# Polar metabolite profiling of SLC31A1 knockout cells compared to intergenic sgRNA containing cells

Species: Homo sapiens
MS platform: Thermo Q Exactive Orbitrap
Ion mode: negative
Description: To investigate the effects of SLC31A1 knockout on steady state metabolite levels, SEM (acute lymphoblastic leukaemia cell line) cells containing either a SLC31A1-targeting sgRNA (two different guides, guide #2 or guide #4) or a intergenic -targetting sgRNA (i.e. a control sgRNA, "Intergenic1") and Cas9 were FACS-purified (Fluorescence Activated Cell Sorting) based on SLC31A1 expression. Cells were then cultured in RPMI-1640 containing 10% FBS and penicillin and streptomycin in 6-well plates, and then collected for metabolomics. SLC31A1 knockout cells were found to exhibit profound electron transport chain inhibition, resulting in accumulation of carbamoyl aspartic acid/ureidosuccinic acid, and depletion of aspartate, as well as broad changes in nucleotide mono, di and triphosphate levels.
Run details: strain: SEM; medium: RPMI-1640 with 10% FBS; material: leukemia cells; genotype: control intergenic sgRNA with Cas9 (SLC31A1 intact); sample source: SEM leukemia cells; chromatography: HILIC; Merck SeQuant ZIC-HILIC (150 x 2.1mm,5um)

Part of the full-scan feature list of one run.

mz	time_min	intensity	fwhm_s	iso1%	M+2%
223.025	3.38	1.7e5	10	-	-
114.729	3.38	1.6e5	19	-	-
137.024	3.38	1.4e5	12	-	-
135.002	3.40	7.2e5	97	-	-
150.998	3.40	3.0e5	39	-	-
204.981	3.40	2.3e5	10	-	-
117.019	3.40	2.0e5	12	-	-
558.836	3.40	1.7e5	20	-	-
183.013	3.40	1.6e5	9	-	-
164.035	3.40	1.2e5	8	-	-
918.831	3.42	5.3e5	22	42	-
167.994	3.42	2.5e5	10	-	-
940.816	3.42	2.1e5	9	-	-
89.027	3.42	2.1e5	22	-	-
166.999	3.42	1.8e5	19	-	-
178.976	3.42	1.4e5	6	-	-
166.993	3.42	1.3e5	7	-	-
584.908	3.44	1.3e6	10	28	19
462.899	3.44	6.7e5	40	-	-
153.992	3.44	4.9e5	6	-	-
168.030	3.44	3.0e5	12	-	-
147.986	3.44	2.9e5	73	-	-
193.017	3.44	2.9e5	29	-	-
121.999	3.44	1.6e5	6	-	-
165.045	3.44	1.0e5	8	-	-
179.059	3.46	3.5e5	14	-	-
322.980	3.46	3.3e5	50	-	-
319.970	3.46	2.7e5	21	-	-
161.036	3.46	1.6e5	10	-	-
121.012	3.46	1.6e5	20	-	-
262.918	3.46	1.1e5	8	-	-
348.981	3.48	5.2e5	12	-	-
367.972	3.48	2.6e5	15	-	-
96.960	3.48	2.3e5	16	-	-
98.025	3.48	1.5e5	10	-	-
149.994	3.50	8.8e5	100	-	-
96.977	3.50	2.2e5	16	-	-
552.934	3.52	1.1e6	12	22	25
179.055	3.52	6.4e5	41	-	-
170.009	3.52	2.3e5	12	-	-
193.079	3.52	1.8e5	71	-	-
154.015	3.52	1.4e5	9	-	-
178.984	3.54	1.3e6	43	-	-
458.875	3.54	4.0e5	20	-	-
105.021	3.54	2.8e5	6	-	-
148.947	3.54	2.8e5	8	-	-
82.996	3.56	8.1e5	7	-	-
87.045	3.56	2.7e5	14	-	-
110.993	3.56	2.4e5	6	-	-
886.859	3.57	1.4e6	29	45	-
365.975	3.57	1.3e6	28	-	-
122.002	3.57	1.0e6	30	-	-
224.986	3.57	3.2e5	22	-	-
370.930	3.57	3.1e5	21	-	-
154.000	3.57	2.3e5	14	-	-
106.995	3.57	2.1e5	10	-	-
171.997	3.57	1.8e5	38	-	-
153.959	3.57	1.6e5	20	-	-
84.009	3.59	1.9e5	17	-	-
96.977	3.59	1.9e5	10	-	-
393.990	3.59	1.9e5	16	-	-
878.867	3.61	4.6e5	16	-	-
180.999	3.61	3.8e5	33	-	-
169.008	3.63	8.1e5	37	-	-
888.857	3.63	7.5e5	18	40	-
96.999	3.63	6.9e5	66	-	-
260.923	3.63	5.8e5	38	-	-
94.996	3.63	3.9e5	7	-	-
608.888	3.63	2.9e5	13	-	-
109.041	3.63	1.4e5	10	-	-
216.933	3.65	7.5e5	35	-	-
94.983	3.65	1.8e5	12	-	-
85.029	3.65	1.8e5	20	-	-
94.006	3.65	1.6e5	14	-	-
130.017	3.67	6.2e5	70	-	-
94.990	3.67	2.4e5	20	-	-
178.967	3.67	2.3e5	10	-	-
877.872	3.69	5.4e5	18	-	-
448.919	3.71	4.7e5	30	-	-
105.022	3.71	4.1e5	9	-	-
908.841	3.71	3.8e5	21	-	-
95.980	3.71	3.1e5	96	-	-
94.996	3.73	5.9e5	6	-	-
127.976	3.73	5.1e5	22	-	-
414.920	3.73	4.8e5	21	-	-
125.978	3.73	3.1e5	23	-	-
170.991	3.73	3.1e5	18	-	-
77.026	3.73	1.8e5	13	-	-
876.869	3.75	1.1e6	20	-	-
127.971	3.77	1.1e6	37	-	-
383.950	3.77	1.0e6	25	-	-
169.988	3.77	7.9e5	6	-	-
526.861	3.77	6.0e5	16	-	-
101.024	3.77	4.3e5	8	-	-
143.962	3.77	2.1e5	13	-	-
427.179	3.79	9.1e5	11	-	-
94.996	3.79	6.2e5	6	-	-
137.007	3.79	3.8e5	21	-	-
79.019	3.79	3.1e5	10	-	-
81.988	3.79	3.0e5	9	-	-
